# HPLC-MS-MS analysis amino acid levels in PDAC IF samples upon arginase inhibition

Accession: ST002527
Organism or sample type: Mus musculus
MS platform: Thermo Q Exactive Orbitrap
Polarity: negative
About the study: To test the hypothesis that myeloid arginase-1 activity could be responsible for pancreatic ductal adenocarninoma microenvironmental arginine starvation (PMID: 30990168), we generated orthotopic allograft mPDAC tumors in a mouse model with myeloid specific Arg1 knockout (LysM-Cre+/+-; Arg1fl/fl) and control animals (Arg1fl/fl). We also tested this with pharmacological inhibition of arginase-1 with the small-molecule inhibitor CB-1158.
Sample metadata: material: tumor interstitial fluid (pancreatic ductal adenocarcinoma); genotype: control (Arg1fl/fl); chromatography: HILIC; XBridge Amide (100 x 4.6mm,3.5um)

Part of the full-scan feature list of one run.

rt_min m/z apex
6.15 208.9047 3.1e4
6.15 117.0557 2.9e4
6.15 170.9759 2.6e4
6.17 111.0156 5.7e5
6.17 111.0137 1.2e5
6.17 168.9787 1.2e5
6.17 309.2071 9.7e4
6.17 215.8248 8.9e4
6.17 297.2071 8.7e4
6.17 245.0295 7.4e4
6.17 136.8776 7.4e4
6.17 60.0198 5.6e4
6.17 186.1137 5.5e4
6.17 110.7755 4.9e4
6.17 186.9499 4.1e4
6.17 178.8940 3.8e4
6.17 156.8466 2.8e4
6.20 112.0170 7.3e5
6.20 111.0166 6.5e5
6.20 190.9462 4.1e5
6.20 193.0232 3.7e5
6.20 285.0364 3.5e5
6.20 110.9883 3.3e5
6.20 146.9968 3.3e5
6.20 208.9964 3.2e5
6.20 111.0104 2.4e5
6.20 111.0507 2.2e5
6.20 111.0331 1.9e5
6.20 169.8497 1.9e5
6.20 148.9937 1.3e5
6.20 111.0263 1.3e5
6.20 167.8517 1.3e5
6.20 213.8259 1.2e5
6.20 261.0032 1.1e5
6.20 273.0531 1.1e5
6.20 254.9194 9.9e4
6.20 211.8272 9.1e4
6.20 254.9222 9.0e4
6.20 171.8478 7.2e4
6.20 279.9462 7.1e4
